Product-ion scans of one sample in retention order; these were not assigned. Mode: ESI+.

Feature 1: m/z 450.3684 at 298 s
[212.232, 1000]
[135.094, 332]
[115.079, 319]
[114.084, 316]
[359.996, 306]
[403.277, 299]
[447.296, 296]
[213.244, 283]
[399.973, 283]
[447.774, 270]
[220.150, 266]
[418.265, 263]
[331.173, 247]
[89.057, 220]
[395.292, 204]
[399.153, 204]
[407.260, 201]
[376.254, 194]
[318.171, 188]
[345.326, 178]
[387.207, 178]
[183.177, 168]
[379.266, 168]
[271.205, 165]
[406.296, 148]
[148.105, 141]
[201.146, 138]
[288.079, 138]

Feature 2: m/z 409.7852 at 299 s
[283.232, 1000]
[237.133, 819]
[247.207, 803]
[130.088, 771]
[95.084, 764]
[333.171, 740]
[213.240, 677]
[371.180, 669]
[346.264, 662]
[87.043, 638]
[304.244, 583]
[389.361, 583]
[228.200, 575]
[319.264, 575]
[196.018, 543]
[367.128, 536]
[264.177, 527]
[170.088, 520]
[186.084, 520]
[360.316, 520]
[404.341, 520]
[259.168, 488]
[391.232, 480]
[234.932, 457]
[133.085, 449]
[159.103, 449]
[184.069, 425]
[367.169, 394]

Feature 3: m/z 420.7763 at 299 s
[203.098, 1000]
[226.240, 958]
[378.775, 958]
[89.060, 932]
[161.115, 814]
[227.187, 729]
[205.215, 695]
[337.751, 653]
[159.075, 644]
[373.114, 644]
[303.144, 568]
[291.923, 551]
[410.781, 534]
[418.362, 534]
[300.210, 492]
[359.217, 492]
[386.237, 483]
[335.266, 475]
[331.216, 458]
[374.332, 458]
[346.297, 441]
[327.088, 432]
[361.238, 424]
[375.330, 415]
[198.212, 407]
[319.131, 365]
[314.159, 330]
[404.814, 314]

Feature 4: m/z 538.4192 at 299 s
[212.239, 1000]
[209.187, 570]
[327.191, 470]
[255.013, 445]
[147.100, 430]
[103.040, 405]
[388.177, 405]
[373.204, 385]
[536.376, 375]
[337.103, 370]
[458.237, 360]
[477.157, 355]
[349.198, 335]
[121.997, 330]
[281.098, 320]
[224.199, 310]
[331.150, 310]
[424.474, 310]
[536.327, 290]
[473.335, 280]
[333.214, 275]
[155.010, 270]
[490.251, 270]
[343.176, 250]
[437.080, 250]
[297.101, 240]
[301.211, 240]
[101.096, 230]

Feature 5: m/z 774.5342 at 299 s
[506.405, 1000]
[375.215, 449]
[462.383, 357]
[451.273, 345]
[287.150, 289]
[754.162, 261]
[221.139, 258]
[205.085, 255]
[228.119, 243]
[689.182, 240]
[154.062, 237]
[457.258, 234]
[409.278, 228]
[683.870, 228]
[722.275, 225]
[771.492, 221]
[606.281, 218]
[428.247, 212]
[238.249, 209]
[307.222, 209]
[378.234, 206]
[368.267, 203]
[418.356, 203]
[396.184, 200]
[496.241, 197]
[550.430, 197]
[313.085, 188]
[591.308, 188]

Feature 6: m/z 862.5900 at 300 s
[375.212, 1000]
[838.711, 147]
[595.458, 128]
[511.341, 125]
[376.219, 119]
[373.194, 109]
[502.076, 101]
[575.472, 86]
[615.397, 84]
[375.043, 80]
[377.220, 77]
[698.167, 76]
[844.585, 74]
[817.519, 72]
[87.044, 67]
[713.273, 67]
[212.235, 66]
[419.234, 66]
[467.325, 64]
[462.378, 64]
[843.219, 64]
[226.251, 61]
[353.222, 61]
[420.152, 60]
[397.248, 56]
[408.266, 55]
[576.409, 55]
[744.392, 55]

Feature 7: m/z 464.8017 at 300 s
[89.059, 1000]
[170.092, 853]
[453.815, 766]
[403.290, 666]
[403.350, 509]
[288.167, 503]
[454.319, 503]
[423.054, 497]
[431.281, 485]
[404.287, 450]
[171.064, 444]
[193.097, 439]
[333.742, 433]
[87.054, 427]
[210.116, 427]
[271.031, 427]
[408.220, 427]
[224.199, 415]
[365.191, 403]
[462.364, 397]
[270.244, 392]
[295.191, 374]
[332.279, 374]
[380.095, 374]
[209.077, 362]
[331.166, 357]
[438.873, 345]
[133.090, 316]

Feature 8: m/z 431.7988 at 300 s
[228.121, 1000]
[187.167, 272]
[380.061, 226]
[320.208, 211]
[299.736, 200]
[395.122, 200]
[431.800, 178]
[287.269, 164]
[219.003, 162]
[272.271, 156]
[375.143, 156]
[395.264, 156]
[393.161, 154]
[411.305, 154]
[90.060, 153]
[394.272, 142]
[286.193, 138]
[135.082, 130]
[295.012, 129]
[226.103, 125]
[416.285, 125]
[395.199, 123]
[349.276, 121]
[374.315, 118]
[304.242, 116]
[351.239, 114]
[415.204, 110]
[205.137, 105]

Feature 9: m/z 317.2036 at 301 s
[271.210, 1000]
[253.196, 707]
[215.178, 668]
[173.129, 493]
[243.142, 413]
[121.108, 396]
[215.146, 385]
[171.115, 360]
[272.206, 346]
[199.149, 313]
[229.190, 313]
[271.259, 310]
[200.153, 308]
[212.142, 308]
[203.144, 302]
[273.228, 296]
[259.168, 291]
[229.124, 277]
[299.206, 272]
[182.104, 269]
[189.129, 244]
[155.087, 238]
[187.146, 238]
[223.118, 238]
[247.157, 236]
[285.029, 236]
[197.131, 230]
[219.142, 227]

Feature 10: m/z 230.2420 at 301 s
[190.046, 1000]
[228.269, 829]
[227.126, 795]
[206.058, 693]

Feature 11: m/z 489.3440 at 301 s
[473.148, 1000]
[435.347, 468]
[407.335, 326]
[183.148, 308]
[261.184, 305]
[193.046, 294]
[212.133, 285]
[217.198, 285]
[487.316, 285]
[341.748, 273]
[475.287, 256]
[179.108, 244]
[177.156, 241]
[143.143, 238]
[95.090, 235]
[195.111, 235]
[203.183, 235]
[441.323, 235]
[442.798, 227]
[454.344, 227]
[487.279, 224]
[487.819, 221]
[175.145, 215]
[225.045, 215]
[215.174, 212]
[221.079, 206]
[240.269, 206]
[251.175, 206]

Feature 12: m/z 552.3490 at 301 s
[193.050, 1000]
[385.093, 560]
[149.024, 400]
[511.337, 237]
[533.111, 207]
[194.055, 178]
[386.093, 134]
[341.070, 105]
[150.026, 76]
[512.353, 43]
[195.060, 41]
[149.049, 35]
[550.328, 35]
[531.661, 34]
[550.639, 32]
[342.074, 32]
[549.812, 32]

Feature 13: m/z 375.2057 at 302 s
[373.200, 1000]
[277.191, 363]
[373.340, 348]
[327.283, 344]
[355.071, 328]
[171.123, 324]
[313.024, 309]
[313.253, 305]
[333.211, 301]
[185.085, 293]
[245.180, 293]
[293.177, 285]
[315.111, 281]
[328.208, 277]
[161.074, 273]
[270.197, 254]
[259.126, 250]
[337.263, 238]
[207.077, 230]
[313.214, 191]
[373.260, 188]
[356.188, 152]

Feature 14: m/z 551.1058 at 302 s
[193.049, 1000]
[385.091, 537]
[149.022, 438]
[386.094, 184]
[533.112, 110]
[194.053, 68]
[341.068, 51]
[359.075, 42]
[387.092, 41]
[150.027, 39]
[228.118, 36]
[511.345, 34]

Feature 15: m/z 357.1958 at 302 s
[355.181, 1000]
[259.008, 398]
[289.216, 393]
[148.079, 368]
[192.009, 368]
[355.285, 364]
[251.174, 335]
[145.044, 310]
[302.185, 305]
[275.165, 289]
[314.203, 276]
[303.223, 272]
[323.257, 259]
[249.008, 255]
[233.159, 243]
[299.205, 238]
[302.228, 230]
[317.215, 209]
[300.129, 205]
[274.228, 192]
[204.982, 146]
[191.101, 109]

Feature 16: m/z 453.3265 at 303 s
[419.255, 1000]
[347.178, 924]
[165.103, 865]
[173.084, 723]
[213.161, 714]
[189.168, 698]
[407.329, 689]
[407.195, 664]
[446.167, 664]
[431.158, 655]
[191.181, 613]
[228.123, 605]
[215.180, 588]
[299.171, 588]
[173.124, 580]
[276.915, 580]
[297.116, 580]
[391.333, 571]
[329.177, 563]
[409.350, 563]
[210.185, 504]
[435.260, 479]
[413.144, 445]
[407.234, 437]
[424.198, 428]
[437.268, 412]
[451.265, 403]
[391.260, 345]

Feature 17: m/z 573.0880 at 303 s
[241.186, 1000]
[228.122, 769]
[215.067, 707]
[335.152, 701]
[243.141, 667]
[357.208, 626]
[348.135, 619]
[442.187, 612]
[303.988, 599]
[515.266, 599]
[103.067, 585]
[397.163, 565]
[489.266, 565]
[357.175, 558]
[395.230, 524]
[415.259, 510]
[530.275, 503]
[89.062, 456]
[495.168, 456]
[386.087, 449]
[308.237, 442]
[484.330, 442]
[540.162, 422]
[221.137, 415]
[236.212, 415]
[358.208, 408]
[449.283, 408]
[329.139, 395]

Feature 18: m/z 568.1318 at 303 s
[193.049, 1000]
[228.118, 715]
[385.090, 690]
[565.331, 529]
[566.346, 380]
[527.352, 354]
[324.178, 327]
[533.121, 310]
[565.298, 285]
[177.095, 283]
[124.988, 271]
[554.345, 268]
[354.136, 241]
[509.287, 234]
[359.078, 232]
[371.222, 229]
[512.713, 229]
[89.061, 222]
[264.158, 212]
[385.217, 205]
[231.132, 198]
[299.207, 183]
[343.082, 176]
[361.156, 173]
[364.190, 173]
[147.100, 171]
[185.132, 171]
[219.158, 171]

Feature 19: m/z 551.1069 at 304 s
[193.048, 1000]
[549.331, 318]
[526.985, 198]
[183.174, 159]
[411.732, 141]
[171.062, 137]
[230.053, 123]
[89.057, 119]
[295.184, 116]
[381.019, 113]
[407.323, 112]
[125.100, 108]
[229.136, 108]
[268.160, 108]
[520.153, 107]
[149.029, 106]
[535.217, 106]
[508.215, 103]
[147.129, 102]
[533.105, 98]
[505.019, 90]
[148.123, 89]
[227.255, 87]
[341.065, 87]
[395.227, 86]
[281.036, 80]
[231.082, 78]
[447.255, 78]

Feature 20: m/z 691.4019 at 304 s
[357.203, 1000]
[358.206, 223]
[339.200, 195]
[193.051, 57]
[355.192, 53]
[317.049, 51]
[655.270, 50]
[191.137, 47]
[221.139, 43]
[357.296, 43]
[496.015, 41]
[451.131, 39]
[483.143, 39]
[375.244, 38]
[226.903, 38]
[340.190, 37]
[689.427, 37]
[342.192, 36]
[358.151, 36]
[377.779, 36]
[398.231, 34]
[209.168, 34]
[631.365, 34]
[355.152, 33]
[499.335, 32]
[235.989, 32]
[355.116, 32]
[664.358, 32]

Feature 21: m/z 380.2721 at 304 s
[317.210, 1000]
[271.208, 632]
[318.215, 622]
[101.057, 303]
[347.086, 289]
[255.260, 254]
[257.192, 251]
[253.174, 238]
[87.043, 224]
[189.131, 219]
[343.196, 208]
[227.141, 203]
[297.168, 203]
[348.048, 203]
[204.106, 200]
[175.109, 187]
[335.232, 187]
[207.171, 184]
[362.053, 170]
[200.146, 168]
[236.166, 149]
[292.990, 141]
[247.211, 135]
[320.214, 135]
[319.174, 111]
[272.212, 95]
[345.163, 95]
[299.181, 89]

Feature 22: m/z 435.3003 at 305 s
[417.299, 1000]
[101.059, 393]
[381.279, 295]
[418.300, 269]
[399.293, 250]
[353.283, 183]
[400.290, 179]
[382.275, 85]
[85.063, 82]
[299.235, 82]
[228.125, 68]
[175.147, 63]
[173.135, 60]
[185.133, 57]
[159.117, 56]
[149.136, 55]
[121.106, 54]
[153.089, 51]
[195.135, 49]
[271.240, 48]
[271.168, 48]
[227.179, 44]
[229.116, 44]
[171.112, 43]
[110.116, 40]
[107.083, 39]
[147.114, 38]
[207.137, 38]

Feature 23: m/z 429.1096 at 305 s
[385.093, 1000]
[341.066, 529]
[386.096, 306]
[228.116, 297]
[313.074, 224]
[193.051, 197]
[359.065, 191]
[342.068, 190]
[353.241, 160]
[380.249, 152]
[427.277, 138]
[393.106, 137]
[388.087, 128]
[258.122, 124]
[173.130, 117]
[426.318, 114]
[405.182, 110]
[390.775, 106]
[303.981, 104]
[426.185, 104]
[394.257, 98]
[226.961, 96]
[403.105, 90]
[241.066, 89]
[325.054, 87]
[269.082, 82]
[111.060, 81]
[289.182, 79]

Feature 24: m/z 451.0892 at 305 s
[435.308, 1000]
[212.203, 985]
[373.155, 891]
[411.170, 775]
[135.113, 739]
[382.279, 710]
[242.215, 674]
[394.168, 667]
[101.056, 637]
[335.238, 623]
[219.168, 572]
[449.239, 550]
[268.221, 536]
[189.079, 522]
[409.180, 522]
[417.328, 514]
[296.209, 500]
[355.184, 492]
[418.313, 485]
[415.271, 464]
[196.912, 434]
[317.211, 434]
[388.262, 434]
[282.995, 413]
[331.204, 406]
[225.109, 384]
[296.118, 362]
[205.013, 340]

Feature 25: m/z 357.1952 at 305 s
[355.190, 1000]
[332.297, 992]
[150.133, 814]
[236.152, 788]
[295.166, 788]
[238.112, 780]
[315.158, 780]
[299.170, 746]
[312.235, 687]
[314.164, 670]
[340.212, 644]
[341.194, 644]
[238.073, 627]
[355.297, 568]
[144.013, 543]
[221.923, 509]
[355.250, 500]
[339.200, 483]
[282.027, 466]
[260.120, 458]
[329.997, 373]
[297.141, 331]
[183.077, 187]

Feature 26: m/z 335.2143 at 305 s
[271.209, 1000]
[335.215, 968]
[201.160, 769]
[187.147, 651]
[273.216, 490]
[289.206, 439]
[177.124, 417]
[159.114, 362]
[315.203, 359]
[215.143, 356]
[207.132, 333]
[247.179, 314]
[243.217, 311]
[289.152, 301]
[326.052, 301]
[217.117, 295]
[294.177, 292]
[237.165, 282]
[299.075, 279]
[251.173, 269]
[319.243, 269]
[173.134, 266]
[203.137, 266]
[301.210, 266]
[241.156, 250]
[171.117, 247]
[236.108, 247]
[255.209, 247]

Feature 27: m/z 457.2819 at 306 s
[457.283, 1000]
[397.249, 161]
[255.212, 135]
[158.092, 131]
[437.021, 122]
[418.069, 120]
[233.107, 117]
[413.110, 117]
[241.179, 114]
[413.263, 113]
[435.124, 108]
[296.174, 102]
[259.886, 97]
[341.240, 97]
[421.973, 97]
[339.128, 96]
[402.318, 94]
[454.269, 94]
[455.233, 94]
[199.060, 90]
[411.211, 88]
[293.193, 81]
[200.156, 79]
[203.168, 79]
[249.168, 79]
[441.339, 78]
[455.048, 78]
[422.030, 68]

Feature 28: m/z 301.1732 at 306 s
[255.172, 1000]
[255.221, 834]
[298.093, 519]
[199.147, 450]
[276.931, 363]
[257.186, 336]
[200.147, 308]
[267.131, 287]
[247.173, 259]
[259.171, 259]
[267.200, 259]
[145.001, 249]
[213.172, 249]
[193.958, 246]
[279.102, 242]
[285.203, 239]
[220.174, 232]
[220.859, 221]
[237.163, 197]
[159.114, 183]
[169.158, 180]
[260.178, 180]
[256.227, 131]
[243.176, 125]
[256.175, 59]

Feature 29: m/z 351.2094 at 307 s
[287.201, 1000]
[333.211, 590]
[317.205, 587]
[241.197, 552]
[271.205, 500]
[331.186, 397]
[169.100, 381]
[306.213, 377]
[290.135, 345]
[123.118, 323]
[274.116, 323]
[275.206, 323]
[209.138, 303]
[151.119, 277]
[163.095, 264]
[229.119, 252]
[310.306, 248]
[259.204, 239]
[217.132, 235]
[251.163, 235]
[212.157, 232]
[290.234, 229]
[180.104, 226]
[243.210, 226]
[253.291, 223]
[316.195, 223]
[319.193, 223]
[291.132, 219]

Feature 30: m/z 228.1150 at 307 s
[193.160, 1000]
[186.978, 990]
[211.208, 893]
[186.826, 854]
[163.113, 844]
[174.099, 815]
[225.044, 485]
[107.086, 204]

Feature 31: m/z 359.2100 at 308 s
[357.208, 1000]
[164.079, 509]
[357.247, 435]
[339.227, 418]
[163.106, 401]
[343.287, 395]
[312.075, 390]
[288.190, 384]
[166.078, 373]
[263.065, 339]
[255.221, 299]
[314.186, 299]

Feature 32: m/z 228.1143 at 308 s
[209.943, 1000]
[179.090, 889]
[163.944, 664]
[162.931, 632]
[82.942, 616]
[186.106, 568]
[151.936, 560]
[191.177, 552]
[210.139, 552]
[209.156, 496]
[187.195, 488]
[109.099, 336]

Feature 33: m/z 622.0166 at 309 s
[619.410, 1000]
[540.009, 634]
[228.113, 559]
[229.096, 493]
[479.027, 484]
[275.148, 470]
[415.982, 465]
[386.857, 455]
[279.178, 432]
[612.299, 432]
[607.339, 408]
[477.987, 385]
[306.882, 380]
[542.033, 366]
[620.392, 362]
[177.111, 347]
[375.184, 347]
[212.915, 338]
[256.112, 329]
[379.200, 329]
[541.004, 324]
[330.240, 319]
[232.916, 315]
[206.145, 310]
[267.939, 310]
[586.867, 305]
[247.993, 300]
[246.913, 296]

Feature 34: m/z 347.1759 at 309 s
[219.100, 1000]
[231.100, 351]
[229.119, 219]
[345.208, 196]
[305.249, 185]
[220.110, 168]
[221.108, 149]
[205.092, 145]
[243.140, 142]
[302.234, 141]
[324.934, 133]
[105.055, 132]
[172.963, 126]
[145.100, 125]
[108.055, 110]
[177.050, 110]
[327.234, 106]
[265.258, 104]
[89.059, 103]
[232.101, 100]
[271.209, 100]
[311.218, 100]
[325.082, 99]
[331.273, 97]
[301.185, 96]
[329.172, 96]
[134.125, 94]
[316.033, 90]

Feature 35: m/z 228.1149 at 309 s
[228.119, 1000]
[195.138, 182]
[143.058, 168]
[209.175, 159]
[186.953, 117]
[169.011, 35]

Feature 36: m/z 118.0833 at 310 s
[118.086, 1000]
[91.053, 117]

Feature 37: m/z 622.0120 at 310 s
[133.086, 1000]
[369.154, 674]
[619.391, 660]
[540.000, 651]
[89.060, 565]
[175.115, 443]
[556.993, 439]
[620.398, 430]
[187.132, 416]
[205.136, 416]
[230.127, 416]
[297.256, 403]
[353.954, 403]
[115.076, 394]
[175.145, 389]
[305.160, 389]
[350.952, 375]
[123.116, 371]
[205.104, 362]
[582.984, 357]
[401.196, 348]
[540.993, 348]
[540.038, 344]
[379.190, 339]
[393.979, 339]
[232.915, 330]
[317.693, 317]
[87.040, 303]

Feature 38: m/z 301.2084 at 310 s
[299.198, 1000]
[151.110, 473]
[227.184, 401]
[215.184, 347]
[133.100, 343]
[197.135, 310]
[98.106, 306]
[255.215, 306]
[95.089, 303]
[188.089, 282]
[257.235, 282]
[205.121, 252]
[161.097, 211]
[211.147, 207]
[185.132, 187]
[196.126, 177]
[263.107, 167]
[181.124, 92]
[258.047, 92]

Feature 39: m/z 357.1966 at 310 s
[357.200, 1000]
[339.198, 362]
[355.159, 192]
[174.133, 145]
[89.059, 128]
[341.188, 128]
[355.314, 110]
[230.048, 108]
[299.225, 108]
[181.125, 106]
[257.128, 103]
[235.203, 96]
[355.296, 96]
[238.161, 94]
[317.206, 90]
[295.194, 87]
[207.116, 81]
[209.186, 78]
[285.290, 65]
[309.146, 65]
[312.192, 57]

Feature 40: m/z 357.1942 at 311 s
[339.193, 1000]
[317.221, 259]
[271.202, 178]
[355.180, 152]
[338.910, 144]
[103.078, 132]
[170.101, 119]
[340.201, 117]
[115.996, 96]
[133.084, 96]
[318.210, 91]
[341.225, 91]
[355.205, 88]
[296.035, 87]
[332.305, 85]
[282.171, 83]
[313.206, 83]
[355.245, 81]
[161.131, 80]
[230.044, 80]
[180.090, 77]
[198.134, 70]
[321.196, 69]
[355.285, 62]
[193.137, 49]
[326.056, 37]

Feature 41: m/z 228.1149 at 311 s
[108.917, 1000]
[114.968, 670]
[153.128, 660]
[113.962, 613]
[188.871, 575]

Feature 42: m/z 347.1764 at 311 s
[345.201, 1000]
[303.195, 850]
[316.200, 824]
[330.215, 519]
[273.188, 487]
[304.138, 471]
[285.225, 460]
[299.216, 460]
[285.182, 444]
[180.073, 438]
[301.174, 433]
[259.169, 401]
[215.116, 396]
[294.856, 364]
[218.889, 358]
[262.144, 353]
[246.110, 348]
[212.239, 315]
[303.241, 305]
[245.153, 300]
[291.096, 294]
[283.212, 289]
[251.110, 273]
[298.197, 267]
[308.163, 267]
[307.171, 225]
[239.173, 219]
[330.083, 203]

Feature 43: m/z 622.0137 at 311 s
[357.208, 1000]
[290.921, 899]
[473.265, 899]
[477.995, 837]
[413.971, 822]
[357.147, 798]
[265.164, 752]
[619.402, 752]
[397.235, 713]
[229.121, 705]
[117.091, 674]
[557.376, 674]
[558.006, 651]
[133.088, 628]
[390.995, 628]
[161.090, 612]
[228.115, 612]
[252.199, 612]
[309.961, 612]
[585.241, 612]
[271.927, 597]
[620.409, 597]
[619.302, 589]
[250.132, 550]
[560.001, 550]
[206.135, 519]
[249.179, 519]
[519.282, 511]

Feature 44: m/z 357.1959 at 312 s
[339.196, 1000]
[355.266, 254]
[284.220, 236]
[355.185, 236]
[323.227, 221]
[303.210, 210]
[302.210, 197]
[340.189, 183]
[108.092, 172]
[338.243, 165]
[181.030, 143]
[311.078, 141]
[317.217, 139]
[310.239, 127]
[328.254, 127]
[320.234, 125]
[271.169, 120]
[321.208, 116]
[332.169, 105]
[247.250, 101]
[321.237, 101]
[211.147, 98]
[297.861, 96]
[293.065, 91]
[355.322, 89]
[305.206, 87]
[341.203, 85]
[315.173, 83]

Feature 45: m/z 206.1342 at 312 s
[188.126, 1000]
[121.097, 604]
[76.083, 567]
[170.117, 555]
[102.053, 512]
[189.093, 482]
[187.124, 402]
[94.097, 396]

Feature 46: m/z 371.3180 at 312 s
[268.263, 1000]
[269.267, 179]

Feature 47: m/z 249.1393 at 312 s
[124.988, 1000]
[199.043, 978]
[125.087, 904]
[183.087, 904]
[202.090, 830]

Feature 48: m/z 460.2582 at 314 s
[415.211, 1000]
[119.084, 759]
[416.213, 300]
[135.079, 263]
[281.137, 213]
[120.089, 201]
[397.201, 66]
[136.083, 48]
[457.319, 48]
[417.219, 47]
[295.118, 44]
[119.112, 43]
[91.053, 42]
[458.326, 42]
[104.080, 36]
[137.077, 35]
[117.059, 34]
[107.086, 32]
[111.043, 32]
[127.044, 30]

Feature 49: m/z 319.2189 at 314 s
[273.220, 1000]
[301.214, 866]
[193.122, 546]
[255.211, 467]
[109.100, 401]
[123.121, 382]
[131.085, 380]
[274.223, 306]
[231.141, 278]
[181.097, 265]
[256.214, 257]
[189.088, 210]
[191.111, 206]
[220.159, 206]
[111.111, 195]
[147.129, 191]
[159.089, 191]
[209.124, 181]
[95.087, 176]
[141.125, 172]
[149.135, 170]
[245.079, 170]
[134.102, 161]
[160.126, 161]
[215.171, 161]
[215.105, 157]
[135.109, 155]
[246.151, 142]

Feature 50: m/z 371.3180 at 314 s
[268.262, 1000]
[289.213, 174]
[269.262, 137]
[279.103, 89]
[211.148, 88]
[266.078, 84]
[253.206, 79]
[228.130, 76]
[129.055, 75]
[233.048, 75]
[91.049, 74]
[171.080, 68]
[351.017, 67]
[335.198, 66]
[337.238, 59]
[135.117, 57]
[274.267, 57]
[290.221, 57]
[227.104, 54]
[328.207, 52]
[353.223, 51]
[268.222, 48]
[281.702, 45]
[247.040, 43]

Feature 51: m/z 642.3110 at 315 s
[437.193, 1000]
[640.460, 354]
[438.198, 301]
[437.250, 49]
[372.302, 43]
[441.232, 42]
[107.047, 41]
[328.855, 41]
[118.092, 40]
[313.178, 40]
[548.196, 34]
[177.114, 32]
[292.240, 31]

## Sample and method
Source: Homo sapiens
MS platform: maXis
Preparation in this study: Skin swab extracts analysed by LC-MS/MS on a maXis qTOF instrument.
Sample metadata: material: skin swab extract
Data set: skin swabs
